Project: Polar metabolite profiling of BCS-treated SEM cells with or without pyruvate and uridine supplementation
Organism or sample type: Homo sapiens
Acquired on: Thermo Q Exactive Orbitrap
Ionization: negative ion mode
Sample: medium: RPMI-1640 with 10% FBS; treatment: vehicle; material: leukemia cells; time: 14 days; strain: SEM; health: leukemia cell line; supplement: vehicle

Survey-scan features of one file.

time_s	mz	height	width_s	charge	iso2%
207	142.963	2.6e6	10	-	-
207	124.994	2.2e6	10	-	-
208	94.980	2.4e6	35	-	-
210	126.968	8.2e6	6	-	-
211	365.975	1.3e7	31	1	2
213	122.991	8.6e6	7	-	-
214	274.984	2.9e6	32	-	-
216	427.940	3.2e7	42	-	-
216	367.970	1.5e6	30	-	-
217	382.947	2.2e6	36	-	-
218	426.937	1.9e8	43	-	-
218	428.932	2.3e7	38	-	-
219	129.019	9.3e6	7	-	-
219	292.964	8.9e6	46	-	-
219	120.999	7.3e6	23	-	-
219	338.957	5.2e6	37	1	13
222	107.991	3.4e6	19	1	-
223	228.951	1.1e7	46	-	-
223	126.968	9.6e6	18	-	-
223	124.994	4.1e6	18	-	-
223	429.935	4.0e6	37	-	-
223	291.957	1.9e6	25	-	-
224	289.953	2.3e6	48	-	-
225	184.961	7.2e7	63	1	9
225	154.963	2.3e7	67	-	-
225	170.958	2.2e6	59	-	-
228	122.991	1.7e7	15	-	-
229	822.913	4.1e6	61	-	-
229	142.963	3.8e6	54	-	-
229	155.966	1.7e6	59	-	-
230	123.009	2.6e6	32	-	-
232	140.982	4.6e6	10	-	-
233	122.991	2.2e7	6	-	-
235	156.959	2.2e6	53	-	-
236	106.996	1.5e6	7	-	-
236	94.996	1.5e6	10	-	-
238	257.992	5.2e6	6	-	-
238	258.087	2.2e6	3	-	-
238	395.167	1.8e6	15	-	-
239	123.009	2.1e6	22	-	-
239	136.004	1.5e6	44	-	-
241	153.988	1.6e6	10	-	-
241	87.996	1.5e6	9	-	-
242	106.996	1.6e6	10	-	-
243	258.010	4.7e6	27	-	-
244	126.968	9.2e6	34	-	-
248	257.970	8.0e6	7	-	-
248	395.179	2.7e6	6	-	-
248	306.967	2.6e6	7	-	-
248	201.021	1.9e6	13	-	-
248	212.018	1.6e6	7	-	-
251	197.977	1.7e6	7	-	-
252	257.874	4.4e6	9	-	-
252	87.996	2.1e6	13	-	-
252	259.970	2.0e6	12	-	-
254	395.007	5.3e6	15	-	-
254	394.742	1.8e6	7	-	-
254	153.992	1.0e7	34	-	-
254	257.992	9.5e6	13	-	-
254	94.996	3.0e6	18	-	-
257	395.035	2.8e6	10	-	-
257	257.963	4.5e6	7	-	-
257	394.757	3.0e6	8	-	-
258	138.991	1.8e6	9	-	-
260	395.181	2.1e6	5	-	-
261	394.751	2.6e6	13	-	-
261	258.088	4.1e6	4	-	-
261	260.969	1.5e6	12	-	-
262	262.983	2.0e6	19	-	-
263	168.984	9.3e6	121	-	-
263	258.094	4.2e6	5	-	-
263	124.987	2.0e6	85	-	-
263	823.915	1.8e6	18	-	-
263	183.971	1.6e6	6	-	-
263	168.045	1.5e6	7	-	-
264	122.991	3.6e7	15	-	-
264	107.991	5.6e6	124	-	-
264	257.870	4.7e6	15	-	-
265	382.965	4.8e6	7	-	-
265	257.864	1.6e6	16	-	-
266	111.994	2.4e6	73	-	-
266	153.988	2.4e6	13	-	-
267	258.009	6.0e6	16	-	-
267	153.992	1.3e7	22	-	-
267	258.091	5.5e6	3	-	-
267	395.175	3.7e6	6	-	-
267	87.996	2.8e6	9	-	-
267	305.978	1.5e6	9	-	-
268	395.185	2.0e6	4	-	-
269	122.991	3.7e7	25	-	-
269	260.987	2.1e7	114	-	-
269	124.994	7.6e6	124	-	-
269	129.019	2.1e6	45	-	-
269	259.970	2.0e6	6	-	-
269	123.986	2.0e6	54	-	-
269	206.990	1.8e6	15	-	-
269	791.017	1.7e6	12	-	-
269	108.003	1.4e6	31	-	-
270	395.035	2.8e6	9	-	-
270	257.995	1.3e7	59	-	-
270	175.010	3.2e6	96	-	-
270	134.007	2.4e6	41	-	-
270	235.977	2.1e6	39	-	-
271	232.986	2.7e6	6	-	-
271	205.974	1.6e6	18	-	-
274	257.963	5.4e6	10	-	-
276	257.970	1.1e7	9	-	-
276	277.975	4.8e6	102	-	-
276	202.987	1.7e6	29	-	-
277	123.994	3.5e6	53	-	-
277	301.011	3.2e6	69	-	-
277	153.988	2.0e6	20	-	-
277	207.982	1.5e6	13	-	-
279	257.992	9.7e6	12	-	-
279	174.984	9.1e6	66	-	-
279	258.977	5.5e6	16	-	-
279	94.996	3.1e6	26	-	-
279	214.995	1.7e6	12	-	-
280	262.983	2.1e6	10	-	-
280	110.991	3.4e7	120	-	-
280	215.994	4.7e6	107	-	-
280	234.969	2.1e6	28	-	-
280	154.996	1.6e6	53	-	-
280	138.943	1.5e6	7	-	-
281	395.007	5.9e6	10	-	-
281	395.180	3.0e6	5	-	-
282	217.986	7.2e6	107	-	-
282	106.996	2.7e6	12	-	-
282	206.990	2.1e6	29	-	-
282	260.968	1.7e6	7	-	-
282	246.985	1.5e6	18	-	-
283	394.743	2.1e6	6	-	-
283	177.979	2.8e6	96	-	-
283	212.984	2.6e6	34	-	-
283	229.016	1.6e6	10	-	-
285	152.989	1.8e8	127	-	-
285	213.992	1.0e7	111	-	-
285	244.973	6.5e6	84	-	-
285	201.021	2.7e6	28	-	-
285	138.991	2.3e6	12	-	-
285	278.983	1.5e6	12	-	-
286	398.967	3.6e6	26	-	-
286	198.002	2.6e6	77	-	-
286	112.987	1.9e6	69	-	-
286	155.976	1.8e6	7	-	-
286	184.022	1.8e6	20	-	-
286	140.990	1.5e6	15	-	-
288	201.001	2.7e6	104	-	-
288	791.017	1.7e6	9	-	-
288	197.977	1.6e6	6	-	-
289	350.975	7.6e7	111	-	-
289	135.986	4.9e6	120	-	-
289	106.996	2.9e6	10	-	-
289	138.002	2.2e6	72	-	-
289	205.974	1.9e6	35	-	-
289	228.008	1.8e6	25	-	-
290	140.982	1.5e7	113	-	-
290	87.885	1.4e7	48	-	-
290	154.985	1.1e7	110	-	-
290	230.981	6.2e6	9	-	-
290	201.992	4.1e6	88	-	-
290	395.174	3.9e6	5	-	-
290	257.865	2.3e6	25	-	-
290	168.045	1.7e6	23	-	-
290	88.106	1.6e6	22	-	-
292	172.023	7.1e6	107	-	-
292	87.996	4.2e6	12	-	-
292	258.026	1.6e6	31	-	-
293	171.015	4.1e6	107	-	-
293	394.762	3.3e6	4	-	-
293	138.968	1.8e6	15	-	-
295	257.967	1.4e7	111	-	-
295	257.970	1.4e7	18	-	-
295	198.990	1.3e7	111	-	-
295	258.004	5.4e6	60	-	-
295	94.996	3.4e6	13	-	-
296	258.010	6.6e6	41	-	-
296	256.973	4.3e6	25	-	-
296	228.978	4.2e6	12	-	-
296	123.999	4.1e6	50	-	-
296	108.003	1.9e6	12	-	-
296	153.988	1.7e6	9	-	-
298	139.989	2.0e7	111	-	-
298	200.017	1.8e7	110	-	-
298	197.977	2.1e6	6	-	-
299	231.990	2.0e7	108	-	-
299	233.981	1.5e7	112	-	-
299	245.981	9.5e6	105	-	-
299	258.095	4.8e6	16	-	-
299	181.992	3.4e6	92	-	-
301	309.984	5.0e6	89	-	-
301	394.755	4.3e6	7	-	-
301	138.991	2.1e6	9	-	-
302	227.005	1.4e7	104	1	-
302	138.988	3.1e6	6	-	-
302	307.003	1.9e6	6	-	-
304	257.981	2.2e9	112	1	11
304	197.987	1.7e8	113	-	-
304	169.992	1.5e8	113	-	-
304	153.992	1.2e7	39	1	-
